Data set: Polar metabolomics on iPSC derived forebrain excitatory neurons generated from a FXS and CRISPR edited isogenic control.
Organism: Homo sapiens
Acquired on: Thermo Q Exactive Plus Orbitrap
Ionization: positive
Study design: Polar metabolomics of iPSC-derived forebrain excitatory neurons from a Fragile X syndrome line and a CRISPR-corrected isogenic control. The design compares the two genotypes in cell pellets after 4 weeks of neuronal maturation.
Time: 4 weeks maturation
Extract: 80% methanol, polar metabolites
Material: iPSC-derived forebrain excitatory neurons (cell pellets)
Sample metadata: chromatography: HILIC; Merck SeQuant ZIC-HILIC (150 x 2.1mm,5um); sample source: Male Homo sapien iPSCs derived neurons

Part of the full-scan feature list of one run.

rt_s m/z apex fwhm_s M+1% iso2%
412 384.144 1.1e6 11 13 -
412 116.111 8.7e5 14 - -
412 310.107 8.0e5 11 - -
412 116.080 5.4e5 17 - -
413 192.576 5.0e5 10 - -
415 116.071 5.9e8 19 0 -
415 70.066 4.3e7 13 - -
415 117.074 3.5e7 19 2 1
415 90.092 1.9e6 24 - -
415 140.068 7.9e5 19 - -
415 156.042 5.2e5 17 - -
416 234.077 4.3e6 72 - -
416 157.097 1.2e6 19 11 -
418 70.066 3.9e7 7 - -
418 116.076 1.9e6 19 - -
418 116.062 7.5e5 14 - -
419 118.123 1.8e6 9 9 -
419 165.055 9.0e5 16 - -
421 116.074 2.8e6 22 - -
421 182.081 2.8e6 16 9 -
421 136.076 1.0e6 19 - -
422 250.051 1.7e6 53 - -
422 146.117 1.7e6 4 - -
422 117.068 1.4e6 9 - -
423 74.097 4.1e6 20 - -
423 240.095 7.2e5 16 11 -
426 104.071 1.7e6 14 - -
426 218.113 1.2e6 16 - -
426 72.081 1.2e6 6 - -
426 87.044 8.2e5 6 - -
429 168.069 8.7e5 23 - -
431 122.081 1.0e7 14 4 1
431 87.044 2.7e6 6 - -
431 144.982 5.5e5 26 - -
432 104.071 1.5e6 27 - -
434 74.097 4.1e6 16 - -
435 117.074 1.0e6 9 - -
436 128.954 7.4e5 14 - -
438 162.112 5.8e7 14 8 1
438 147.121 3.3e6 19 3 -
438 123.040 6.6e5 29 12 16
438 139.018 5.5e5 19 - -
439 146.118 4.5e7 19 0 1
439 87.045 4.6e6 14 5 -
442 198.088 6.3e6 6 8 -
442 239.106 4.6e6 6 9 -
442 88.076 3.9e6 38 - -
442 72.081 1.4e6 29 - -
442 131.118 1.3e6 30 - -
442 110.072 6.4e5 14 - -
442 100.112 6.0e5 42 9 -
444 74.097 5.1e6 16 - -
447 166.053 3.2e6 13 6 5
447 163.116 1.6e6 7 - -
447 130.159 7.9e5 6 - -
447 147.022 5.0e5 13 - -
447 149.027 4.9e5 13 - -
448 104.107 7.2e6 19 - -
448 88.113 6.7e5 20 - -
449 90.092 8.6e5 10 - -
451 136.062 1.1e6 30 - -
452 124.087 7.2e5 7 10 -
452 168.069 5.7e5 19 - -
452 255.101 5.5e5 12 12 -
454 86.097 1.7e6 9 - -
454 259.092 1.0e6 12 12 -
454 87.045 9.5e5 9 - -
455 168.077 7.4e7 12 8 -
455 95.061 3.9e6 12 6 -
455 169.074 7.9e5 12 6 -
458 294.118 6.2e5 12 15 -
458 120.056 6.0e5 26 8 -
458 282.118 5.5e5 20 15 -
465 713.066 5.8e5 12 7 87
465 338.050 5.7e5 12 - -
467 239.106 1.1e7 6 8 -
467 198.087 6.7e6 6 - -
467 110.072 9.0e5 6 - -
467 120.081 8.0e5 6 - -
467 130.159 7.9e5 16 - -
470 74.061 2.5e6 4 - -
473 205.068 1.6e6 7 6 -
473 239.139 6.3e5 43 16 -
474 102.055 1.1e7 7 - -
476 212.095 3.1e7 38 7 4
476 132.102 6.2e5 20 - -
477 256.093 1.6e6 13 10 -
477 86.060 5.7e5 9 - -
480 120.066 6.7e7 13 4 1
480 102.055 1.7e7 6 5 1
480 74.061 1.7e7 12 4 -
480 132.066 5.6e6 4 - -
480 234.077 5.3e6 16 8 5
480 164.029 1.3e6 22 5 -
480 84.045 7.2e5 12 - -
481 121.069 3.2e6 7 13 -
481 88.076 2.7e6 25 - -
481 194.085 6.6e5 16 - -
483 114.066 1.7e6 6 - -
484 132.102 6.5e5 16 - -
486 258.110 6.6e7 14 9 1
486 86.061 2.1e6 16 5 -
487 132.066 1.6e7 13 6 1
489 491.180 6.8e5 16 21 -
490 280.092 1.3e7 13 9 1
490 110.072 1.1e6 13 - -
490 537.195 8.4e5 10 17 -
490 343.164 5.1e5 16 - -
491 132.077 2.3e8 14 0 -
491 133.080 9.8e6 13 2 -
491 133.074 2.4e6 14 5 -
493 90.055 9.2e6 14 4 -
493 296.066 9.4e5 16 12 -
493 113.108 6.0e5 33 - -
493 136.048 5.2e5 14 - -
494 104.107 1.8e7 26 5 -
494 114.066 5.3e6 20 4 -
494 84.045 9.0e5 4 - -
494 83.061 7.1e5 35 - -
496 132.066 6.4e6 6 - -
497 129.066 3.1e6 14 7 -
497 130.159 7.7e5 12 - -
497 217.129 7.5e5 12 - -
497 72.081 6.6e5 23 - -
499 105.111 1.0e6 9 - -
499 101.071 5.2e5 6 - -
500 84.045 1.0e7 6 - -
500 123.055 2.9e6 13 - -
500 86.097 1.7e6 39 - -
502 131.118 1.3e6 20 7 -
503 169.058 4.0e6 14 6 -
503 120.066 2.3e6 20 - -
503 136.062 1.0e6 35 - -
503 151.048 9.2e5 13 6 -
503 152.032 5.3e5 14 - -
504 131.053 3.0e6 9 12 17
504 664.116 2.0e6 13 25 7
504 101.071 1.2e6 13 6 -
506 147.076 5.6e7 13 5 1
506 130.050 5.6e7 13 5 1
506 84.045 1.3e7 10 5 -
506 74.097 4.5e6 16 - -
506 123.055 3.2e6 14 6 -
506 171.076 1.4e6 13 9 -
506 191.040 7.3e5 17 7 -
506 126.022 5.3e5 13 - -
507 88.076 2.8e6 47 - -
507 146.092 1.4e6 14 12 -
507 104.071 9.2e5 13 - -
509 90.092 7.0e5 56 - -
512 114.066 1.5e6 16 - -
512 133.061 8.4e5 10 4 -
513 365.105 3.1e6 19 14 3
513 576.193 1.1e6 19 23 5
515 104.071 9.2e6 6 - -
515 86.061 3.3e6 6 - -
516 87.045 8.4e6 6 - -
517 136.062 1.8e6 14 7 -
517 113.108 6.2e5 13 - -
517 111.056 4.8e5 43 - -
519 128.071 7.5e5 7 8 -
520 86.097 1.4e6 10 - -
520 130.159 8.0e5 16 - -
520 132.102 6.2e5 87 - -
522 118.086 1.3e7 52 - -
522 74.097 4.5e6 14 - -
522 136.062 1.8e6 7 - -
522 106.050 9.9e5 7 - -
522 72.081 5.8e5 26 - -
523 308.091 1.1e6 14 11 7
525 104.071 5.0e7 11 4 -
525 87.045 2.0e7 13 5 -
525 86.061 1.8e7 10 4 -
525 128.071 8.5e5 11 7 -
526 250.051 1.2e6 38 7 8
526 192.024 5.9e5 10 - -
528 156.077 1.7e7 16 8 1
528 110.072 5.1e6 13 - -
528 131.053 7.1e5 6 - -
529 105.074 1.9e6 7 13 -
529 83.061 7.8e5 9 5 -
529 130.159 7.3e5 40 - -
529 220.019 6.3e5 10 - -
529 168.069 6.1e5 40 - -
530 102.055 3.8e6 7 4 2
530 136.062 1.1e6 6 - -
530 238.045 7.7e5 10 - -
530 95.061 5.3e5 58 - -
530 198.037 5.0e5 9 - -
532 148.060 4.8e7 11 6 1
532 130.050 1.8e7 11 6 1
532 84.045 1.1e7 10 5 -
532 106.050 3.9e6 11 4 -
532 399.144 2.8e6 11 16 4
532 216.063 1.1e6 11 - -
532 306.129 8.6e5 10 11 -
532 88.040 7.3e5 23 - -
532 171.076 4.9e5 11 - -
533 86.097 2.0e6 7 - -
533 266.123 1.4e6 14 10 -
533 176.055 5.6e5 11 - -
533 118.061 5.0e5 10 - -
535 106.050 2.6e6 9 - -
535 222.029 4.8e5 19 - -
536 74.097 5.0e6 9 - -
536 162.076 1.5e6 7 - -
538 206.055 5.5e6 24 7 -
538 262.050 3.4e6 29 - -
538 184.087 6.4e5 21 - -
539 86.097 2.6e6 6 - -
539 98.985 6.5e5 11 - -
540 184.073 4.2e8 17 5 1
540 389.121 2.0e6 19 13 -
540 125.000 1.9e6 10 - -
540 185.071 1.5e6 17 5 -
540 144.066 9.5e5 14 - -
542 367.139 4.2e7 14 10 2
542 162.076 2.1e6 9 6 -
542 134.045 1.6e6 16 - -
543 184.050 5.8e5 17 - -
545 74.097 4.7e6 14 - -
545 395.161 1.6e6 27 12 6
545 550.205 1.4e6 13 17 -
545 184.100 4.8e5 13 - -
546 427.106 1.7e6 17 14 -
546 98.984 5.5e5 7 - -
548 578.227 6.7e5 14 22 -
550 104.107 1.1e7 21 - -
550 116.071 1.8e6 9 - -
550 114.066 8.7e5 4 - -
556 212.043 2.5e6 12 4 -
556 489.114 1.1e6 13 15 -
558 86.097 6.2e6 23 6 -
558 132.077 6.9e5 12 - -
559 104.107 1.4e7 13 - -
559 114.066 5.5e6 13 4 -
559 168.069 7.6e5 7 - -
561 118.086 1.1e7 38 - -
561 74.097 5.8e6 13 - -
561 88.076 2.9e6 20 - -
565 86.097 5.7e6 12 - -
565 123.041 6.9e5 92 14 17
566 234.077 1.8e6 17 - -
566 139.018 5.3e5 71 - -
566 72.081 5.0e5 30 7 -
568 74.097 5.6e6 7 - -
568 88.076 2.8e6 16 - -
569 250.051 8.1e5 17 7 9
569 123.041 6.7e5 16 6 17
571 104.107 1.3e7 20 - -
571 90.092 6.3e5 26 - -
574 156.077 1.0e7 28 6 -
574 110.072 3.1e6 29 - -
575 164.008 8.2e5 17 - -
577 305.027 5.4e5 13 - -
578 283.045 1.7e6 13 5 -
579 142.026 8.1e6 9 2 1
590 74.097 6.1e6 9 - -
590 132.102 4.8e5 54 - -
595 131.118 1.6e6 17 6 -
595 110.072 8.4e5 12 - -
595 114.092 8.2e5 16 8 -
597 74.097 6.0e6 6 - -
603 104.107 2.9e7 14 - -
603 74.097 6.6e6 25 - -
603 110.072 7.8e5 26 - -
603 114.092 7.8e5 26 - -
603 90.092 7.6e5 33 - -
608 104.107 3.4e7 17 - -
608 508.003 1.3e6 20 11 4
610 74.097 5.9e6 6 - -
611 111.092 5.0e5 28 - -
613 105.111 1.9e6 19 - -
613 398.068 5.5e5 12 12 9
614 366.096 4.6e6 12 13 4
616 136.062 3.2e6 79 5 -
616 88.076 2.9e6 41 - -
616 111.092 5.1e5 10 - -
619 123.055 5.5e5 59 - -
621 265.112 2.0e6 32 - -
621 122.071 9.1e5 34 7 -
627 305.098 7.8e6 13 12 2
627 74.097 6.2e6 6 - -
627 148.060 4.7e6 13 6 1
627 350.155 3.3e6 13 15 2
627 327.080 2.4e6 12 11 2
627 130.050 8.4e5 15 7 -
627 84.045 5.8e5 13 5 -
630 104.107 1.1e7 18 - -
630 88.076 2.9e6 9 - -
637 123.055 5.4e5 6 - -
640 88.076 3.0e6 7 - -
640 110.072 6.4e5 15 - -
642 123.040 5.2e5 29 - -
645 324.092 5.7e5 12 14 -
648 111.092 6.7e5 35 - -
649 88.076 2.9e6 10 - -
649 90.092 6.5e5 44 - -
657 74.097 7.6e6 15 - -
658 613.159 1.7e6 12 25 11
664 113.108 9.6e5 146 - -
668 90.092 5.9e5 10 - -
673 88.076 3.0e6 7 - -
674 123.056 4.8e5 9 - -
676 123.041 5.3e5 23 - -
678 123.055 5.2e5 39 - -
680 88.076 3.2e6 32 - -
680 113.108 1.1e6 29 - -
680 111.092 7.3e5 28 - -
680 90.092 6.6e5 12 - -
681 123.041 5.5e5 19 - -
692 136.062 1.1e6 74 - -
693 90.092 6.0e5 9 - -
703 113.108 1.1e6 36 - -
705 74.097 9.6e6 25 - -
719 123.041 6.1e5 36 - -
722 144.982 5.0e5 20 - -
726 74.097 1.0e7 16 0 -
728 114.092 4.9e5 15 - -
734 88.076 3.3e6 13 - -
734 139.123 1.1e6 143 - -
734 144.982 7.5e5 12 - -
737 113.108 1.1e6 6 - -
738 123.055 5.4e5 17 - -
738 75.100 5.2e5 166 - -
741 123.040 6.4e5 12 14 -
742 113.108 1.0e6 7 - -
744 74.097 1.0e7 16 - -
747 123.040 6.4e5 13 - -
750 88.076 2.8e6 7 - -
754 88.076 3.1e6 15 - -
757 74.097 1.1e7 38 - -
757 113.108 1.1e6 20 - -
758 144.982 1.2e6 25 - -
758 84.081 1.0e6 9 7 -
758 146.980 5.3e5 17 - -
761 123.040 6.1e5 7 - -
763 322.077 4.1e6 13 11 2
763 147.113 3.2e6 17 7 -
763 344.058 2.8e6 12 12 3
763 130.086 2.4e6 17 7 -
763 367.134 1.1e6 10 14 3
763 304.066 5.9e5 13 14 -
764 84.081 1.2e6 13 6 -
764 246.181 1.1e6 17 13 -
766 144.982 1.3e6 7 - -
766 139.123 1.0e6 10 - -
766 136.062 8.0e5 19 - -
766 123.055 5.9e5 20 - -
767 137.071 2.5e6 28 8 -
774 113.108 9.6e5 10 - -
777 123.040 6.9e5 16 - -
779 88.076 2.8e6 7 - -
779 75.101 5.1e5 10 - -
783 139.123 1.0e6 22 - -
783 123.055 6.1e5 20 - -
786 114.092 5.2e5 22 - -
793 123.055 6.6e5 33 - -
795 114.092 4.9e5 10 - -
796 175.119 1.8e7 25 7 -
796 88.076 3.3e6 7 - -
796 144.982 1.7e6 71 - -
796 113.108 1.0e6 25 - -
798 139.123 1.0e6 12 - -
798 131.118 5.2e5 9 - -
805 88.076 3.3e6 10 - -
805 75.101 4.8e5 12 - -
809 136.062 7.6e5 9 - -
809 131.118 5.3e5 19 - -
809 114.092 5.3e5 19 - -
811 123.040 7.1e5 20 - -
812 146.980 7.2e5 78 - -
814 139.123 1.2e6 22 - -
821 74.097 1.2e7 38 - -
821 88.076 3.3e6 15 - -
832 136.062 7.3e5 25 - -
832 114.092 5.1e5 9 - -
834 74.097 1.2e7 7 - -
837 74.097 1.2e7 10 - -
837 123.040 7.3e5 19 - -
838 139.123 1.8e6 115 - -
838 113.108 1.6e6 99 - -
838 114.092 6.2e5 41 - -
841 144.982 1.3e6 36 - -
850 74.097 1.3e7 10 - -
850 123.041 7.6e5 25 13 -
850 90.092 7.0e5 168 - -
851 136.062 8.1e5 17 - -
854 131.118 6.0e5 93 - -
859 74.097 1.3e7 12 - -
864 123.055 6.6e5 28 - -
866 136.062 8.1e5 22 - -
866 123.041 7.1e5 6 - -
870 74.097 1.3e7 15 - -
873 123.041 7.5e5 13 - -
875 88.076 3.7e6 39 - -
875 100.112 4.9e5 23 - -
880 74.097 1.3e7 16 - -
882 123.055 7.1e5 17 - -
886 114.092 5.9e5 15 - -
